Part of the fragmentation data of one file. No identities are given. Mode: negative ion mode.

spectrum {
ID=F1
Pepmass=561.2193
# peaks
'59.0088': 40
'148.0593': 1000
}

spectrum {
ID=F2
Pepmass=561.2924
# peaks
'465.3082': 1000
}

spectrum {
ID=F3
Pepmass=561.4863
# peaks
'61.9888': 211
'129.0138': 105
'255.0841': 105
'255.2298': 567
'283.0833': 105
'283.2580': 415
'283.2722': 719
'465.4387': 105
'561.4904': 1000
}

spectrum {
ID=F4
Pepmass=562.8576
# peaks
'347.0289': 95
'396.8525': 95
'412.8067': 284
'412.8266': 284
'412.8438': 95
'413.8078': 95
'414.8159': 95
'482.7963': 95
'482.8302': 189
'483.8234': 95
'500.8199': 95
'500.8575': 95
'526.8358': 1000
'526.9034': 95
}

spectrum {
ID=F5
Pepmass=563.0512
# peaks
'96.9559': 1000
'135.9442': 333
'265.1555': 333
'283.2581': 333
'346.2375': 333
'465.2998': 333
'467.2782': 333
'467.3055': 333
'467.4146': 333
'526.8488': 667
'553.9365': 333
}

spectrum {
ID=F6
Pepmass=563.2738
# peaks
'96.9560': 267
'465.3030': 1000
'466.3083': 184
'467.3087': 923
}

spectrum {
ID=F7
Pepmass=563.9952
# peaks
'134.0435': 259
'136.9554': 103
'158.9230': 103
'260.8597': 103
'260.8801': 103
'290.9652': 155
'292.8853': 103
'305.0726': 103
'306.0781': 155
'307.0853': 103
'328.0416': 448
'426.0294': 1000
'485.9429': 155
'503.9458': 578
}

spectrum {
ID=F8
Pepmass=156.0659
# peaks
'41.9956': 92
'59.0110': 1000
'60.0154': 380
'66.0328': 55
'76.9664': 36
'77.9691': 41
}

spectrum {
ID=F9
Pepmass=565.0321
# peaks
'59.0132': 1000
'61.9834': 1000
'68.9918': 500
'112.9803': 500
'162.9383': 500
'223.0217': 500
'282.9868': 500
'283.2678': 500
'318.8724': 500
'320.2443': 500
'376.8999': 500
'405.8923': 500
'420.7495': 500
'465.8571': 500
}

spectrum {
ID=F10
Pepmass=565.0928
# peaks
'112.9834': 500
'190.0320': 250
'192.0527': 500
'212.0084': 250
'214.0480': 250
'223.0240': 250
'252.0708': 1000
'274.0524': 750
'282.9919': 250
'312.0202': 250
'445.0434': 1000
'445.0670': 250
'480.0421': 250
'527.1525': 500
}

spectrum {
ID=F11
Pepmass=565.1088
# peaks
'112.9834': 500
'190.0320': 250
'192.0527': 500
'212.0084': 250
'214.0480': 250
'223.0240': 250
'252.0708': 1000
'274.0524': 750
'282.9919': 250
'312.0202': 250
'445.0434': 1000
'445.0670': 250
'480.0421': 250
'527.1525': 500
}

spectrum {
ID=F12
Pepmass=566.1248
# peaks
'128.0326': 64
'143.0426': 84
'146.0433': 43
'159.9986': 64
'183.0780': 64
'227.0670': 105
'254.0749': 84
'261.0504': 270
'272.0862': 265
'288.0579': 64
'304.0616': 558
'306.0760': 1000
'338.0503': 105
'566.1219': 204
}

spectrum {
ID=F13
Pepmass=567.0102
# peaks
'59.0120': 17
'61.9866': 17
'135.9164': 17
'283.2581': 17
'325.1764': 17
'376.8915': 17
'492.9951': 34
'504.2703': 17
'523.0782': 17
'548.9846': 17
'549.0175': 17
'549.0437': 17
'567.0164': 1000
}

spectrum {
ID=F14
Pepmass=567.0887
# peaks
'130.0488': 295
'190.0243': 98
'283.0745': 907
'305.0559': 98
'305.0755': 98
'354.0852': 295
'355.0627': 295
'370.0837': 98
'393.0139': 98
'398.0755': 486
'398.1007': 98
'414.1368': 1000
'436.1115': 98
'524.0869': 98
}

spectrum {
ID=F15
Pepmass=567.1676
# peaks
'89.0190': 1000
'190.0320': 1000
'201.0330': 1000
'273.0453': 1000
'351.0056': 1000
'458.9727': 1000
'493.3447': 1000
'530.9893': 1000
}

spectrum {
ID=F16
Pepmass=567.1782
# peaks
'130.0473': 370
'246.1146': 123
'283.0794': 863
'305.0634': 123
'311.0818': 247
'354.0828': 247
'354.1039': 123
'355.0788': 370
'398.0730': 370
'414.1429': 1000
'464.3057': 370
'464.3268': 123
}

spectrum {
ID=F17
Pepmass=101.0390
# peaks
'41.0015': 500
'55.0158': 1000
'101.0391': 500
}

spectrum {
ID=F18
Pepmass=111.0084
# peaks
'40.9988': 500
'65.9930': 1000
}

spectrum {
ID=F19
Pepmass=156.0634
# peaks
'59.0100': 1000
'60.0144': 266
'77.9655': 53
}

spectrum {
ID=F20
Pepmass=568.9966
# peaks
'94.9223': 333
'123.9462': 333
'140.9694': 333
'193.9706': 333
'195.9747': 667
'195.9845': 333
'249.9767': 333
'299.9752': 333
'301.9808': 333
'325.1818': 1000
'410.0042': 333
}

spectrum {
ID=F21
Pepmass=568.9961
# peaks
'265.1391': 78
'435.2259': 78
'465.3022': 155
'465.3143': 155
'468.3001': 78
'473.2743': 78
'550.9678': 78
'568.9917': 1000
}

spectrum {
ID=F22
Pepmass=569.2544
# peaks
'125.0325': 125
'146.9620': 62
'162.9330': 62
'240.9362': 62
'311.1680': 1000
'311.2150': 62
'421.2389': 62
'466.8660': 62
'488.0547': 62
'550.9754': 62
'551.0150': 62
}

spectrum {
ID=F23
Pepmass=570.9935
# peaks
'61.9844': 500
'140.9775': 1000
'142.9719': 1000
'193.9722': 500
'193.9957': 500
'195.9665': 1000
'197.9651': 500
'246.9797': 500
'248.9880': 1000
'250.9666': 500
'301.9828': 1000
'302.9710': 1000
'303.9731': 500
'409.9950': 1000
}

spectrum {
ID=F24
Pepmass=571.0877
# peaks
'132.0272': 1000
'158.0063': 157
'175.0337': 480
'236.8635': 52
'309.0305': 210
'334.0146': 105
'334.0325': 105
'335.0025': 105
'352.0335': 686
'360.9872': 105
'373.0579': 105
'377.0248': 105
'378.0253': 506
'395.0434': 856
}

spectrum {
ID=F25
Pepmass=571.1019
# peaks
'192.0466': 43
'214.0313': 87
'226.0321': 43
'252.0749': 174
'253.0649': 43
'265.9008': 43
'274.0590': 174
'300.0430': 43
'358.0611': 43
'428.0676': 43
'433.0604': 304
'451.0564': 1000
'475.0530': 87
'511.0763': 290
}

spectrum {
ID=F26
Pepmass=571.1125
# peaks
'61.9834': 1000
'74.9877': 146
'91.0223': 287
'110.9746': 146
'166.0404': 146
'207.0045': 146
'223.0217': 146
'277.1826': 146
'299.0451': 146
'300.0163': 146
'301.0159': 146
'552.9828': 146
}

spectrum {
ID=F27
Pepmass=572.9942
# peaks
'125.0290': 93
'160.9578': 186
'254.9694': 93
'321.0397': 278
'321.0699': 93
'381.0174': 1000
'381.0448': 186
'399.0207': 619
}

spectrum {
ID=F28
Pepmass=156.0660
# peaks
'59.0111': 1000
'60.0155': 380
'77.9667': 39
'137.9327': 39
}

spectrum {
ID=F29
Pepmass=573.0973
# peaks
'355.0645': 1000
'377.0438': 1000
'530.0931': 1000
}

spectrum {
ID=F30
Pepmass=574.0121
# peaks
'78.9570': 333
'96.9642': 333
'158.9265': 667
'176.9302': 1000
'312.8925': 333
'350.9471': 667
'351.9545': 333
'382.0129': 333
'476.0838': 333
'574.0132': 667
}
